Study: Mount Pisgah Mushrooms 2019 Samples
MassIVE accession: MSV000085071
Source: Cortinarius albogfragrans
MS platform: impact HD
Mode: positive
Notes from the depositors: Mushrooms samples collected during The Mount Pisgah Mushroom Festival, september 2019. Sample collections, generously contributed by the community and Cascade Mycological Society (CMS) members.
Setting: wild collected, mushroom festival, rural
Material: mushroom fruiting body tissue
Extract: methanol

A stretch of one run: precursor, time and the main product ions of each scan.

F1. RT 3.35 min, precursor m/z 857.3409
-----
301.0930 999
302.0965 159
303.1079 237
319.1045 260
320.1085 45
579.2192 67
-----

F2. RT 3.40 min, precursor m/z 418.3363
-----
290.1991 999
291.2030 220
315.2330 43
345.2075 59
386.3089 101
416.2841 129
418.3374 247
-----

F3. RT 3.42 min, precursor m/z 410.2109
-----
86.0667 157
132.0775 189
159.0956 58
171.0599 44
173.1128 44
187.0923 131
205.1042 59
215.0889 358
216.0921 65
233.1012 999
234.1043 172
261.0979 172
279.1091 153
-----

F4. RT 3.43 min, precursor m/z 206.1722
-----
93.0287 151
136.0879 999
137.0914 92
206.1724 351
-----

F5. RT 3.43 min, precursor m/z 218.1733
-----
105.0423 11
147.0811 17
160.0900 55
161.0977 34
162.1002 10
174.1071 67
175.1149 217
176.1195 34
188.1239 16
189.1311 14
202.1411 198
203.1479 137
204.1510 14
218.1732 999
-----

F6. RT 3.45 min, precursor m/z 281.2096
-----
105.0423 50
149.0365 197
151.1004 261
165.1176 391
167.1339 82
193.1147 89
195.1670 114
211.1255 65
217.1059 51
221.1846 999
222.1881 144
235.2009 70
263.1978 343
281.2092 950
-----

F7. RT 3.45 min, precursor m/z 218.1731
-----
146.0728 41
147.0812 95
148.0853 13
160.0903 31
161.0989 24
174.1073 58
175.1147 255
176.1196 46
188.1246 38
189.1320 148
190.1361 16
202.1413 57
203.1481 38
218.1733 999
-----

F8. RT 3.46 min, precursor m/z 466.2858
-----
95.0310 17
110.0443 185
112.0605 23
156.0544 186
193.1045 19
402.2681 25
405.2670 18
420.2795 426
421.2817 141
422.2919 63
423.2937 19
466.2865 999
-----

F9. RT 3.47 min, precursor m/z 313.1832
-----
89.0125 401
105.0425 37
156.0621 23
165.1175 90
177.1182 28
179.1341 123
223.1266 22
253.1587 406
254.1619 54
255.1688 48
295.1719 275
296.1744 33
297.1799 29
313.1826 999
-----

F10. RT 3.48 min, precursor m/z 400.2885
-----
144.0573 30
156.1158 51
273.1826 62
329.2125 692
330.2159 156
356.2974 45
400.2889 999
-----

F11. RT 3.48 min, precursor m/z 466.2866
-----
95.0321 21
110.0445 253
112.0605 20
156.0545 256
157.0584 20
193.1045 24
402.2684 18
420.2801 388
421.2821 117
422.2933 58
448.2720 17
464.2968 17
466.2869 999
-----

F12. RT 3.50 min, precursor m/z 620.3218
-----
130.0253 289
145.0376 996
177.0126 560
179.0285 256
209.0818 261
227.0935 185
270.1396 405
277.2033 275
335.1943 206
373.1708 559
455.2527 999
456.2562 284
502.2189 247
540.0032 221
-----

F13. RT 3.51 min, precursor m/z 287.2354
-----
105.0423 94
135.0927 73
145.0781 53
161.1109 48
163.0904 99
218.1731 999
219.1765 143
227.1119 52
287.2350 275
-----

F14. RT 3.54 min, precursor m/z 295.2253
-----
95.0315 34
137.0468 90
144.0577 36
165.1171 540
166.1202 53
179.1341 29
207.1314 360
208.1351 42
225.1429 266
226.1463 33
275.2032 102
277.2140 136
293.2146 146
295.2257 999
-----

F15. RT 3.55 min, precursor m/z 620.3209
-----
130.0250 202
145.0374 999
177.0124 457
209.0816 201
270.1391 358
277.2029 228
335.1944 219
373.1704 433
430.2894 777
448.3002 295
455.2525 919
456.2556 261
502.2169 202
540.0029 289
-----

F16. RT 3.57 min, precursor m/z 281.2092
-----
144.0571 45
151.1001 210
165.1173 265
193.1136 56
211.1261 42
221.1843 999
222.1873 118
263.1977 340
264.2013 46
281.2090 646
-----

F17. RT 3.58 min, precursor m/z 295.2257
-----
95.0314 28
109.0491 21
137.0471 68
155.0598 17
165.1173 332
166.1208 33
179.1339 30
207.1314 174
208.1347 20
225.1433 175
226.1459 19
235.2012 60
277.2142 23
295.2258 999
-----

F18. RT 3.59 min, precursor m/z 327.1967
-----
105.0424 112
136.0752 26
144.0576 223
145.0612 38
165.1176 90
179.1346 207
191.1341 48
193.1519 43
235.1281 30
236.1372 50
259.1295 37
263.2338 119
325.2401 35
327.1967 999
-----

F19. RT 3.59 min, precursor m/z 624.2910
-----
430.2890 63
477.9845 42
540.0043 114
622.0284 999
-----

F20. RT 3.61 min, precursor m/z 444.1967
-----
120.0552 569
121.0584 76
166.0653 481
187.0927 102
205.1050 73
215.0894 284
216.0935 55
233.1013 999
234.1047 173
261.0984 147
279.1099 141
356.2972 210
357.3013 55
442.2656 108
-----

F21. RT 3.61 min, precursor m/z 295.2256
-----
137.0466 43
144.0575 138
153.1165 52
165.1174 284
179.1335 46
181.1498 140
207.1315 141
225.1431 166
233.1841 79
235.2006 74
275.1999 51
277.2142 107
293.2107 136
295.2258 999
-----

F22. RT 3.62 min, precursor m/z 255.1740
-----
89.0127 346
105.0425 184
137.0827 73
151.0996 99
165.1169 346
167.1332 88
179.1346 184
180.1362 66
185.0881 335
187.1022 37
235.2009 550
236.2032 98
253.2133 75
255.1727 999
-----

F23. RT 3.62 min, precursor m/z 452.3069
-----
95.0314 27
110.0444 320
112.0591 31
137.0214 26
144.0578 69
156.0545 297
311.1861 39
406.2991 303
407.3004 99
408.3102 46
437.2940 46
449.2933 80
450.2870 112
452.3065 999
-----

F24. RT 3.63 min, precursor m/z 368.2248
-----
144.0575 999
145.0603 85
165.1173 302
187.0922 92
207.1312 407
208.1352 65
215.0897 254
225.1432 774
226.1467 97
233.1009 530
234.1056 74
261.0978 84
279.1096 62
368.2234 202
-----

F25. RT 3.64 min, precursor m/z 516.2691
-----
344.2486 243
345.2526 62
362.2600 999
363.2635 297
424.2184 87
442.2297 94
516.2683 219
-----

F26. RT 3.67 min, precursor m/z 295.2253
-----
144.0576 527
145.0599 64
153.1159 322
165.1172 593
166.1202 64
181.1488 70
207.1316 312
208.1336 51
225.1434 335
247.2083 47
275.2054 223
293.2155 137
293.7194 46
295.2260 999
-----

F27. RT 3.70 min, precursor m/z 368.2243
-----
144.0573 999
145.0606 105
165.1172 135
207.1311 259
225.1430 661
226.1463 77
233.1010 96
368.2243 389
-----

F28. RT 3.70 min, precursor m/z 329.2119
-----
105.0424 482
106.0459 33
165.1171 45
207.1313 26
269.1877 657
270.1907 113
311.2003 388
312.2035 76
329.2116 999
-----

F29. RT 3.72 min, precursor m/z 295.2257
-----
165.1174 771
166.1205 78
179.1343 46
195.1671 43
207.1313 346
208.1346 44
225.1432 140
235.2011 330
236.2043 50
277.2143 191
278.2173 33
295.2258 999
-----

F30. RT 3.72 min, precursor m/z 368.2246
-----
144.0575 999
145.0609 123
165.1175 157
207.1308 246
225.1431 587
226.1464 79
233.1018 82
368.2244 325
-----

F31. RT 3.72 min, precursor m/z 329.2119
-----
89.0124 126
105.0422 528
144.0577 136
165.1163 64
187.1018 106
215.0894 60
233.1005 87
263.2330 60
269.1873 559
270.1918 104
311.2007 350
315.2312 66
327.1995 369
329.2120 999
-----

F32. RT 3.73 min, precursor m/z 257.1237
-----
79.0232 116
91.0249 155
93.0412 69
105.0425 999
107.0565 63
121.0732 66
144.0570 73
153.1158 186
159.0949 69
182.0787 67
184.0905 56
218.1707 63
245.1827 59
255.1735 79
-----

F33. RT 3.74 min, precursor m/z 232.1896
-----
146.0730 31
147.0811 145
148.0849 16
160.0905 16
188.1241 37
189.1318 310
190.1369 51
202.1409 24
232.1899 999
-----

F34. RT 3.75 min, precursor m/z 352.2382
-----
105.0425 254
131.0608 237
144.0572 432
168.1166 558
173.1117 238
186.1283 369
201.1078 348
229.1057 319
247.1170 332
294.2291 618
333.2049 307
333.2423 297
350.2038 302
350.2694 999
-----

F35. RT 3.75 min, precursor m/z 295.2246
-----
117.0428 35
144.0572 374
145.0625 37
153.1163 192
165.1168 233
179.1339 88
207.1302 82
221.1849 61
225.1429 108
235.2011 419
236.2046 68
277.2145 230
278.2204 40
295.2254 999
-----

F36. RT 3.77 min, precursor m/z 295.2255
-----
165.1173 213
179.1341 201
207.1313 70
235.2010 999
236.2045 149
277.2142 443
278.2179 67
295.2257 835
-----

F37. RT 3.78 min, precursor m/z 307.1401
-----
117.0438 48
144.0574 999
145.0624 88
145.0746 80
167.1329 197
173.1115 85
218.1729 50
219.1220 112
221.1481 67
229.1057 60
236.1481 54
239.1591 106
247.1180 81
291.2297 133
-----

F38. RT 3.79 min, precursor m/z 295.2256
-----
165.1176 268
179.1342 244
207.1311 68
235.2011 999
236.2044 156
277.2142 371
278.2176 56
295.2259 622
-----

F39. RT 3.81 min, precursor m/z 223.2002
-----
96.0405 38
105.0412 22
109.0495 108
110.0555 29
123.0648 32
150.1057 24
153.1164 517
154.1203 26
166.1251 227
167.1293 34
179.1355 28
223.2000 999
-----

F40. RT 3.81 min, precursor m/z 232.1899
-----
105.0427 35
145.0780 34
146.0739 40
147.0815 118
160.0904 28
161.1007 31
164.1202 37
174.1076 25
187.1264 29
188.1260 34
189.1309 289
190.1360 59
202.1395 41
232.1902 999
-----

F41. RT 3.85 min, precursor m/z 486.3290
-----
84.0508 306
112.0856 88
287.1990 125
288.2027 29
341.2129 27
343.2285 90
353.2133 61
361.2400 27
371.2250 660
372.2280 182
389.2364 327
390.2394 88
486.3288 999
-----

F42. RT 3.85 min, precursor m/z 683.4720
-----
351.2051 148
353.2206 999
354.2241 205
-----

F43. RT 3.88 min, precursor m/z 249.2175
-----
105.0434 36
107.0588 29
119.0590 34
129.0450 22
133.0749 26
135.0655 28
136.0753 49
147.0586 22
150.0925 23
179.1345 534
180.1376 60
203.1244 23
232.1908 27
249.2177 999
-----

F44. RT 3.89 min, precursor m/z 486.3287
-----
84.0502 218
144.0569 145
201.1460 92
218.1722 102
246.1703 787
247.1749 104
356.2961 75
371.2253 510
372.2268 115
374.2971 232
389.2344 299
483.2945 113
484.2877 148
486.3288 999
-----

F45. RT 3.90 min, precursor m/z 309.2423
-----
91.0253 26
139.0989 41
144.0571 451
145.0601 55
165.1172 44
167.1331 230
195.1665 410
196.1703 55
207.1319 31
209.1834 89
239.1604 93
291.2310 30
307.2263 66
309.2424 999
-----

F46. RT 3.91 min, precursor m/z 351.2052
-----
89.0131 158
105.0421 204
144.0579 270
164.1227 105
274.2036 126
292.2130 111
318.2314 137
326.2458 268
332.2503 117
333.1658 114
349.1869 213
349.2358 157
349.2747 295
351.2049 999
-----

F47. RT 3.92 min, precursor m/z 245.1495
-----
81.0399 197
91.0249 258
105.0427 197
131.0593 329
144.0573 999
160.0919 228
168.0590 173
172.0919 236
178.1395 240
202.1394 311
203.1460 426
204.1513 257
226.1448 366
229.1551 204
-----

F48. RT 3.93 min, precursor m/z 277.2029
-----
79.0232 298
81.0395 370
91.0250 721
93.0413 887
95.0569 273
105.0428 599
107.0580 682
119.0594 308
121.0755 388
131.0614 292
135.0927 999
149.1095 349
173.1111 417
218.1374 417
-----

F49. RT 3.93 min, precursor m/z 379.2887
-----
144.0576 535
229.1535 330
239.1592 414
272.1867 224
290.1996 621
291.2028 206
308.2093 220
318.2319 461
336.2435 842
337.2477 197
347.2592 338
360.2458 216
377.2162 509
379.2913 999
-----

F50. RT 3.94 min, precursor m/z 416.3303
-----
105.0418 85
130.0982 999
131.1023 60
144.0576 67
155.0833 46
212.1837 68
218.1729 43
230.1935 173
232.1587 46
277.1791 49
302.2212 252
303.2236 56
414.2822 133
416.3242 111
-----

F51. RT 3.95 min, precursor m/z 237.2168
-----
110.0568 102
124.0740 57
167.1332 971
168.1363 93
237.2166 999
-----

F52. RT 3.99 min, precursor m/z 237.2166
-----
110.0571 87
152.1211 297
167.1332 999
168.1361 65
237.2172 906
-----

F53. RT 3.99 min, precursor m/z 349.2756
-----
178.1387 244
236.1488 291
250.1640 141
260.1873 240
278.1989 510
279.1988 168
288.2207 217
306.2303 560
332.2482 443
333.2495 185
346.2644 140
347.2630 999
347.3169 150
349.2806 539
-----

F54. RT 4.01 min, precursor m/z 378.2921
-----
89.0126 382
105.0428 53
191.0984 44
234.1584 70
247.1662 106
248.1740 122
272.1873 350
273.1903 56
290.1990 882
291.2014 179
292.2147 64
304.2159 71
376.2770 113
378.2867 999
-----

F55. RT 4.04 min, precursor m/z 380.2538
-----
89.0126 696
191.0992 74
195.1666 54
208.1890 44
234.1546 68
235.1600 40
247.1655 126
248.1711 128
249.1771 56
290.1981 71
294.2310 48
377.2720 505
378.2756 999
380.2534 993
-----

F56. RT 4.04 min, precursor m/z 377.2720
-----
89.0123 88
191.0989 26
205.1161 14
233.1471 25
234.1563 48
235.1586 14
247.1653 76
248.1730 75
249.1775 14
290.1991 14
374.3174 12
375.2063 13
375.2612 24
377.2720 999
-----

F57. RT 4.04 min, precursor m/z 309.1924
-----
125.0818 521
137.0822 43
165.1171 123
179.1344 84
193.1507 49
195.1670 365
207.1301 50
235.2011 418
236.2039 45
239.1600 999
240.1627 133
249.2178 85
277.2144 202
307.2325 41
-----

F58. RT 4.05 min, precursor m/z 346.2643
-----
125.0816 13
147.0828 12
189.1321 26
195.1205 12
195.1661 14
202.1413 13
218.1735 36
260.1873 22
274.1489 26
277.2017 13
278.1993 43
343.2266 24
344.2348 135
346.2646 999
-----

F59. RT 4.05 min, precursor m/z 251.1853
-----
95.0577 53
111.0648 64
119.0592 53
125.0829 66
133.0758 46
135.0588 53
138.0905 74
152.1095 52
175.0898 42
179.1346 130
181.1498 999
182.1529 113
195.1666 69
249.2175 166
-----

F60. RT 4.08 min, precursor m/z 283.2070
-----
60.9782 17
89.0127 364
105.0426 81
165.1179 45
179.1340 26
181.1505 30
193.1508 34
195.1670 51
207.1691 26
213.1236 19
235.1744 18
235.2021 17
281.2457 19
283.2074 999
-----

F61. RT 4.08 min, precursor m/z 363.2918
-----
164.1220 85
178.1390 317
190.1396 103
236.1492 293
248.1509 101
264.1815 84
288.2188 235
302.2361 139
306.2310 558
320.2470 686
321.2503 137
332.2492 323
361.2762 999
363.2882 157
-----

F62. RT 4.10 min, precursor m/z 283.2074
-----
89.0128 514
105.0420 164
152.0841 35
152.1062 36
165.1200 61
179.1353 55
193.1501 118
195.1682 88
207.1686 62
212.1255 125
213.1275 39
263.2340 111
281.2467 39
283.2075 999
-----

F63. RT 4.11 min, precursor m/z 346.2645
-----
135.0932 44
141.1037 178
218.1731 230
232.1897 107
258.1693 46
260.1866 770
261.1876 49
276.1876 59
277.2036 106
278.1988 735
279.2006 87
295.2137 157
344.2498 77
346.2645 999
-----

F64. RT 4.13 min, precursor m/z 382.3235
-----
105.0419 116
144.0582 281
266.1999 118
283.1121 92
294.1721 404
294.2267 86
295.1748 91
312.1841 595
313.1867 158
333.1624 71
349.2724 111
380.2452 172
380.3065 327
382.3240 999
-----

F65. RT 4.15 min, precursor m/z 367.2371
-----
144.0572 209
195.0824 28
207.1332 32
225.0859 116
277.2103 36
295.2268 119
305.2831 59
318.2664 43
323.2569 29
351.1970 169
352.2015 52
365.2416 28
365.3069 332
367.2364 999
-----

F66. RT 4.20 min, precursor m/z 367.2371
-----
144.0582 102
193.1489 35
207.1341 36
277.2134 37
295.2272 70
301.1792 33
302.2726 93
303.2766 26
318.1591 28
349.1830 30
351.2397 30
365.2205 29
365.3067 251
367.2369 999
-----

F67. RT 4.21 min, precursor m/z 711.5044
-----
351.2030 42
353.2195 122
365.1863 47
367.2373 999
368.2395 251
369.1858 94
381.2168 95
383.2053 94
387.1973 88
401.2150 88
622.0287 63
708.4293 50
709.4403 73
-----

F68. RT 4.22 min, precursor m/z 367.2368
-----
105.0429 16
144.0576 40
193.1523 19
195.0792 13
249.1332 9
277.2132 14
293.2174 13
294.2215 15
295.2267 32
351.1783 16
364.3031 35
365.2251 21
365.3072 174
367.2368 999
-----

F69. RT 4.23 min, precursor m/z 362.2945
-----
274.2035 168
275.2065 30
292.2148 494
293.2180 86
362.2964 999
-----

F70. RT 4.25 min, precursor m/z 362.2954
-----
246.2069 31
274.2033 256
275.2067 52
292.2151 521
293.2186 102
362.2965 999
-----

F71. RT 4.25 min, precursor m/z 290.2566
-----
88.0464 160
118.0601 61
242.2324 999
243.2361 148
272.2443 42
290.2555 376
-----

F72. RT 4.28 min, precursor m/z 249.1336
-----
79.0239 65
81.0392 191
91.0258 41
105.0419 41
107.0584 41
109.0377 202
119.0583 49
125.0340 45
133.0774 40
137.0355 999
138.0394 74
147.0579 41
151.0525 67
-----

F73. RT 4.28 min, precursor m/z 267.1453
-----
81.0388 99
91.0246 51
107.0590 61
109.0377 110
111.0174 48
125.0821 186
137.0354 999
138.0388 79
147.0931 42
175.1287 42
195.1663 242
265.2495 348
-----

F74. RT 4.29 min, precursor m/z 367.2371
-----
105.0432 47
144.0579 201
226.1424 45
277.2150 83
295.2274 98
347.2970 59
365.2157 108
365.3077 999
367.2364 871
-----

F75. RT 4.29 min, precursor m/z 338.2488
-----
125.0802 90
135.0561 102
144.0576 930
145.0606 114
177.1058 45
195.1665 999
196.1696 98
267.1931 144
268.1944 50
319.2151 52
338.2506 200
-----

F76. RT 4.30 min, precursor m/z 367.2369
-----
105.0420 121
144.0574 250
226.1421 87
277.2152 114
295.2266 138
347.3004 69
365.1803 60
365.2206 74
365.3075 999
367.2360 601
-----

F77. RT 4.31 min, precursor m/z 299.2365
-----
105.0424 463
106.0459 37
137.0360 32
159.0691 28
195.1666 106
229.1534 88
297.2256 35
299.2360 999
-----

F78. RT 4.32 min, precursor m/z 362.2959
-----
109.0726 17
144.0577 23
155.0837 20
272.1856 29
274.2033 180
275.2047 25
277.2102 24
290.2004 53
292.2154 173
293.2173 46
295.2265 33
347.2974 19
360.2827 184
362.2972 999
-----

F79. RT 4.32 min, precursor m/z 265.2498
-----
125.0823 230
195.1669 999
196.1700 113
265.2501 728
-----

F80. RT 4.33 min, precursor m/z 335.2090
-----
135.0582 48
144.0575 61
153.1148 89
195.1670 51
220.1166 44
223.1994 91
264.1819 999
265.1854 234
267.1951 148
290.1980 151
318.1952 312
319.1985 92
333.1938 96
335.2096 373
-----

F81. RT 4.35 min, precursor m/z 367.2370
-----
144.0574 188
226.1435 47
277.2142 75
285.0898 41
295.2260 144
347.2986 64
365.2220 42
365.3080 999
367.2377 67
-----

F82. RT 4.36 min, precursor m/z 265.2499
-----
125.0820 170
138.0914 34
152.1083 35
195.1668 760
196.1700 86
265.2498 999
-----

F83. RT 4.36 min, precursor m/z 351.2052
-----
139.0991 122
144.0573 999
145.0626 65
195.1663 142
206.1724 103
209.1837 960
210.1865 160
265.2500 177
281.2089 149
332.2112 53
333.1640 79
349.1802 53
349.2743 68
351.2056 333
-----

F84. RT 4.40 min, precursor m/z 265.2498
-----
138.0912 33
152.1087 35
195.1667 759
196.1698 87
265.2498 999
-----

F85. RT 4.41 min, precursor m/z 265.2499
-----
138.0912 47
152.1085 50
195.1670 901
196.1705 105
265.2499 999
-----

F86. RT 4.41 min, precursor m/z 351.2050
-----
123.0428 95
144.0582 453
145.0614 81
165.1188 68
192.1219 200
206.1710 125
209.1838 204
257.1748 119
281.2100 89
304.2166 128
332.2128 61
349.2206 70
349.2716 62
351.2056 999
-----

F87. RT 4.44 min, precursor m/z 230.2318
-----
84.0514 48
91.0278 49
98.9471 50
105.0387 75
117.0411 48
127.0082 50
129.0435 49
131.0616 49
135.0903 51
144.0369 62
188.0827 48
212.2208 459
228.2518 341
230.2322 999
-----

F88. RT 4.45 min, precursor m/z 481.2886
-----
144.0578 23
173.0751 10
209.0990 8
236.1467 10
297.2059 9
301.1316 11
414.3284 8
462.3014 12
465.3455 8
478.2803 9
478.3821 34
479.3269 22
479.3823 75
481.2891 999
-----

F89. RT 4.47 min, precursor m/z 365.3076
-----
144.0574 78
153.1168 14
165.1176 16
207.1303 19
223.2000 95
224.2023 15
235.2017 72
251.2365 16
277.2144 40
295.2267 113
296.2304 21
347.2099 58
363.2918 50
365.3080 999
-----

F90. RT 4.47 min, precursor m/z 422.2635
-----
89.0123 143
105.0424 49
136.0501 57
144.0572 196
192.1167 100
260.1459 53
281.2107 68
358.2625 999
359.2665 233
391.3234 110
419.2651 63
420.2761 128
420.3411 62
422.2632 618
-----

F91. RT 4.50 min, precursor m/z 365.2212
-----
144.0576 867
145.0604 68
153.1164 88
195.1673 103
223.1999 999
224.2018 173
295.2268 299
296.2281 57
347.2106 110
363.2944 77
365.2209 203
-----
